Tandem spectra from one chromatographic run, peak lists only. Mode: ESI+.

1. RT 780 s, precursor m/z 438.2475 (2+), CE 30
# ++++, 50-100%
83.0496; 158.1171
# +++, 15-50%
71.0863; 85.1018; 116.1080
# ++, 4-15%
72.0817; 75.0265; 98.0967; 99.1173; 113.0602; 115.0765; 117.0738; 131.0896; 302.2947; 316.3080; 358.3558; 717.3973; 718.3824

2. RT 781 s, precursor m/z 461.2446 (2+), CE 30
# ++++, 50-100%
83.0502
# +++, 15-50%
158.1170; 322.1336
# ++, 4-15%
71.0863; 71.9068; 84.0535; 98.0967; 104.5424; 113.0603; 115.0765; 116.0710; 137.0964; 271.6380; 358.3558; 378.1598; 619.2895; 717.3791; 885.1024

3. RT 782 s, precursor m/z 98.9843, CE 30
# ++++, 50-100%
98.9845
# +, 0-4%
55.0552; 70.0662; 71.0499; 80.9739; 83.0862

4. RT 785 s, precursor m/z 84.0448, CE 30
# ++++, 50-100%
84.0447
# +++, 15-50%
55.0552; 56.0503
# +, 0-4%
71.0425; 71.9525

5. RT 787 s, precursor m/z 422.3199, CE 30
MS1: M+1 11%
# ++++, 50-100%
376.2625
# +++, 15-50%
377.2614
# ++, 4-15%
378.2640

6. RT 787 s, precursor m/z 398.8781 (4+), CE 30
# ++++, 50-100%
140.1433
# +++, 15-50%
601.5537; 1062.9614
# ++, 4-15%
141.1455; 545.4928; 602.0588; 657.6106; 658.1227; 671.6176; 950.8384; 951.8403; 1063.9749; 1064.9630; 1089.9852; 1175.0756; 1176.0696

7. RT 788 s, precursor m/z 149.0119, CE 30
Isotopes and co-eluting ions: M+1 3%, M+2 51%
# ++++, 50-100%
69.8847; 84.9604

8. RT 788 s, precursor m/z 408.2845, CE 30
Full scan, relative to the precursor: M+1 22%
# ++++, 50-100%
376.2625
# +++, 15-50%
377.2614

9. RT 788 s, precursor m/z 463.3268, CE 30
# ++++, 50-100%
88.1131; 376.2628
# ++, 4-15%
377.2616

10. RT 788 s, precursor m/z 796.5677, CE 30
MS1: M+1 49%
# ++++, 50-100%
376.2627
# ++, 4-15%
377.2615

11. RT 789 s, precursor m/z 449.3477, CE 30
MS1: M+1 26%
# ++++, 50-100%
74.0971
# ++, 4-15%
376.2612

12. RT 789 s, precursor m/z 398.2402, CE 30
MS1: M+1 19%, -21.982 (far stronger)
# ++++, 50-100%
398.2385
# +, 0-4%
58.0660; 140.1440; 380.2738

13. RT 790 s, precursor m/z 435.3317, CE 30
# ++++, 50-100%
60.0818
# +++, 15-50%
376.2620
# ++, 4-15%
57.0709; 71.0863; 85.1017

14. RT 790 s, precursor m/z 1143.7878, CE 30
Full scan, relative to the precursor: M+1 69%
# ++++, 50-100%
376.2627
# ++, 4-15%
377.2616

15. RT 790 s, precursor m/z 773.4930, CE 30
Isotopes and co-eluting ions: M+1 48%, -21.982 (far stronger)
# ++++, 50-100%
398.2386
# ++, 4-15%
399.2427

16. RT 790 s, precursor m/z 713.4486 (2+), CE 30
# ++++, 50-100%
158.1170
# +++, 15-50%
116.1076
# ++, 4-15%
113.0599; 127.0759; 159.1215

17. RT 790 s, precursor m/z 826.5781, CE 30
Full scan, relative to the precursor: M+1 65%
# ++++, 50-100%
376.2628
# ++, 4-15%
377.2616

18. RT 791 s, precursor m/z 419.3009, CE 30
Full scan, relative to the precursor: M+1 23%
# ++++, 50-100%
376.2625
# ++, 4-15%
71.0862; 377.2612

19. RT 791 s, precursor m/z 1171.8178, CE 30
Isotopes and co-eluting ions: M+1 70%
# ++++, 50-100%
376.2564
# +++, 15-50%
377.2629; 421.3182

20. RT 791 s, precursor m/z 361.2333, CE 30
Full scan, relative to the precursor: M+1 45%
# ++++, 50-100%
58.0660; 109.0323; 136.0625; 304.1929; 332.0117
# +++, 15-50%
275.7217

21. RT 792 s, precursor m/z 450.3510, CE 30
# ++++, 50-100%
376.2629
# +++, 15-50%
74.0971

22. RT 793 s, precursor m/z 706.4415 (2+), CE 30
# ++++, 50-100%
158.1173
# +++, 15-50%
116.1078
# ++, 4-15%
98.0968; 113.0602; 159.1212; 446.2768

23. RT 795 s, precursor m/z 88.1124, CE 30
# ++++, 50-100%
70.0657
# +++, 15-50%
72.9988
# ++, 4-15%
56.0503

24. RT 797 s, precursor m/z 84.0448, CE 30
# ++++, 50-100%
84.0447
# +++, 15-50%
55.0552; 56.0503
# +, 0-4%
71.0982; 71.9525

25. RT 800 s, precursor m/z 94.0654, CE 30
# ++++, 50-100%
94.0657
# ++, 4-15%
53.0394; 67.0552
# +, 0-4%
61.0293; 72.0162

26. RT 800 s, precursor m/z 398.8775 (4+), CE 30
# ++++, 50-100%
140.1430
# +++, 15-50%
1062.9463
# ++, 4-15%
141.1470; 380.2116; 545.4928; 545.9886; 601.5455; 602.0552; 602.5495; 614.5661; 657.6106; 658.1227; 950.8384; 951.8403; 1063.9749; 1064.9960; 1175.0757; 1176.0696

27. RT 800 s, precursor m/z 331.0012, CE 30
# ++++, 50-100%
98.9845
# ++, 4-15%
88.0764; 176.9902

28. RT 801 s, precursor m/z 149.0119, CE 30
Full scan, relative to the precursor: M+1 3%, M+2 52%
# ++++, 50-100%
84.9606
# +++, 15-50%
72.8747; 121.0278

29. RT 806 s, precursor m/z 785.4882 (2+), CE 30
# ++++, 50-100%
158.1178
# +++, 15-50%
116.1072
# ++, 4-15%
113.0591; 159.1195; 380.2468; 398.2524; 416.2624

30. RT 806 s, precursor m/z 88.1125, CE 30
# ++++, 50-100%
70.0657
# ++, 4-15%
56.0502; 60.0819; 72.9987

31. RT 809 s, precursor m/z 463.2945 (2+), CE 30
# ++++, 50-100%
83.0495; 89.0604
# +++, 15-50%
158.1173; 246.1711
# ++, 4-15%
70.8770; 71.0863; 115.0753; 116.1078; 127.0758; 142.1221

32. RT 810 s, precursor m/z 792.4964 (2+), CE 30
# ++++, 50-100%
158.1177
# +++, 15-50%
116.0704
# ++, 4-15%
159.1195; 380.2468; 398.2532

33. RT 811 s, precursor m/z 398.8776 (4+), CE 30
# ++++, 50-100%
140.1430
# +++, 15-50%
601.5512
# ++, 4-15%
111.0433; 141.1470; 485.4580; 545.4928; 546.0007; 602.0588; 657.6106; 658.1227; 658.6194; 950.8384; 1062.9348; 1063.9749; 1089.9854; 1175.0757; 1176.1079; 1202.0845

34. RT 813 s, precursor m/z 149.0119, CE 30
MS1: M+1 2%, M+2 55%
# ++++, 50-100%
84.9605
# ++, 4-15%
65.0221; 121.0291; 145.1210

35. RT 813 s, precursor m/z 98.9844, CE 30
# ++++, 50-100%
98.9845
# +, 0-4%
55.0552; 70.0657; 71.0499; 80.9739; 83.0862

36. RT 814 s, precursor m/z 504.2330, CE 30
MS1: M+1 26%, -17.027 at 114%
# ++++, 50-100%
206.0820
# ++, 4-15%
59.0499; 148.0392; 207.0845

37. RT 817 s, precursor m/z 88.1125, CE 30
# ++++, 50-100%
70.0657
# ++, 4-15%
56.0502; 69.0707; 72.9988

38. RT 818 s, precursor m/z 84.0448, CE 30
# ++++, 50-100%
84.0454
# +++, 15-50%
56.0503
# ++, 4-15%
55.0552
# +, 0-4%
69.9823

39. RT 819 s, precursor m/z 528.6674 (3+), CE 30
# ++++, 50-100%
158.1178
# +++, 15-50%
116.1073
# ++, 4-15%
113.0597; 159.1219; 398.2536; 416.2625; 446.2762

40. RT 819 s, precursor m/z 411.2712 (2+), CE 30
# ++++, 50-100%
83.0502; 158.1171
# +++, 15-50%
116.1076
# ++, 4-15%
72.0816; 84.0533; 98.0965; 113.0600; 115.0763; 127.0757; 159.1214

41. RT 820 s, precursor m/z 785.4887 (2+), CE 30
# ++++, 50-100%
158.1172
# +++, 15-50%
116.1069
# ++, 4-15%
113.0604; 159.1217; 398.2575; 591.3918

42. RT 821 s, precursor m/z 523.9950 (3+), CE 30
# ++++, 50-100%
158.1179
# +++, 15-50%
116.0705
# ++, 4-15%
127.0745; 159.1195; 398.2536; 416.2624; 573.3803; 591.3863

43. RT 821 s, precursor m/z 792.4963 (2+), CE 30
# ++++, 50-100%
158.1172
# +++, 15-50%
116.1068
# ++, 4-15%
113.0605; 159.1216; 380.2434; 398.2501

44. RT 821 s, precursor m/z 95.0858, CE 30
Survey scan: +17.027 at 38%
# ++++, 50-100%
67.0553; 95.0863
# +++, 15-50%
53.0394; 55.0552

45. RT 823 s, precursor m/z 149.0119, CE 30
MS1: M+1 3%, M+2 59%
# ++++, 50-100%
84.9605
# +++, 15-50%
68.0414; 137.1574

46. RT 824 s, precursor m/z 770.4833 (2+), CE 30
# ++++, 50-100%
158.1172
# +++, 15-50%
116.1077
# ++, 4-15%
113.0602; 159.1214; 398.2536

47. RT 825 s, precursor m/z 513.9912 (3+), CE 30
# ++++, 50-100%
158.1171
# +++, 15-50%
116.1077
# ++, 4-15%
127.0759; 159.1214; 591.3863

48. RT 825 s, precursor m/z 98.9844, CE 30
# ++++, 50-100%
98.9845
# +, 0-4%
55.0552; 69.0342; 71.0499; 83.0862; 86.8766; 94.0821

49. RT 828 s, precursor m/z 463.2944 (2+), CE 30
# ++++, 50-100%
83.0496; 89.0604
# +++, 15-50%
142.1223; 246.1715
# ++, 4-15%
84.0534; 115.0753; 116.1077; 127.0758; 158.1172

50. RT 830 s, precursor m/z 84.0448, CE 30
# ++++, 50-100%
84.0447
# +++, 15-50%
55.0552; 56.0503
# +, 0-4%
70.9059

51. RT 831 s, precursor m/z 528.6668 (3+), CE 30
# ++++, 50-100%
158.1172
# +++, 15-50%
116.1069
# ++, 4-15%
113.0605; 159.1214; 446.2733

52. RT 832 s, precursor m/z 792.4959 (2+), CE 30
# ++++, 50-100%
158.1172
# +++, 15-50%
116.1068
# ++, 4-15%
113.0605; 127.0760; 159.1214; 446.2719

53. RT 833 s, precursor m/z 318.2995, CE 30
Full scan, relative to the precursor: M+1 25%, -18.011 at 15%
# ++++, 50-100%
256.2639
# +++, 15-50%
282.2573
# ++, 4-15%
57.0709; 58.0659; 81.0707; 88.0763; 95.0863; 97.0654; 101.0603; 111.0444; 129.0552; 135.1176; 147.1161; 153.1281; 237.1866; 257.2667; 274.2726; 300.2908

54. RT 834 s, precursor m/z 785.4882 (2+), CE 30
# ++++, 50-100%
158.1172
# +++, 15-50%
116.1068
# ++, 4-15%
113.0604; 159.1214; 446.2719

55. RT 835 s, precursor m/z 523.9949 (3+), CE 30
# ++++, 50-100%
158.1172
# +++, 15-50%
116.1069
# ++, 4-15%
113.0606; 159.1218; 446.2704; 591.3800

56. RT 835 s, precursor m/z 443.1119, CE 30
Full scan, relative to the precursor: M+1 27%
# ++++, 50-100%
121.0290
# +++, 15-50%
349.0698; 425.1006; 443.1108
# ++, 4-15%
122.0316; 426.1077

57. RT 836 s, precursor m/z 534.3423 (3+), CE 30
# ++++, 50-100%
158.1178
# +++, 15-50%
116.1066; 162.0551
# ++, 4-15%
113.0602; 120.0238; 128.4151; 144.8296; 180.0648; 239.0651; 270.1326; 688.8121; 786.4763; 788.4884; 812.1931; 812.3468

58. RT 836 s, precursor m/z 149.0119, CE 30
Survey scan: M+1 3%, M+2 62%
# ++++, 50-100%
84.9605; 121.0287
# +++, 15-50%
105.0338; 128.8829
# ++, 4-15%
89.8840

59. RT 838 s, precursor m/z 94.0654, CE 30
# ++++, 50-100%
94.0657
# ++, 4-15%
67.0552
# +, 0-4%
53.0394; 61.0293

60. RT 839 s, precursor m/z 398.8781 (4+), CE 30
# ++++, 50-100%
140.1430
# ++, 4-15%
123.0804; 141.1470; 485.4580; 545.4929; 601.0513; 601.5547; 602.0588; 657.6266; 658.1227; 658.6194; 950.8384; 1062.9552; 1063.9749; 1175.0757; 1176.0696; 1202.1240

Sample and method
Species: Homo sapiens
Mass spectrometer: Agilent 6545 QTOF
Sample: material: breast cancer cells; extract: 80% methanol; genotype: KDM2B knockdown (shKDM2B); strain: MDA-MB-231; chromatography: Reversed phase; Agilent InfityLab Poroshell 120 SB-C18 (100 x 2.1mm, 2.7um)
Data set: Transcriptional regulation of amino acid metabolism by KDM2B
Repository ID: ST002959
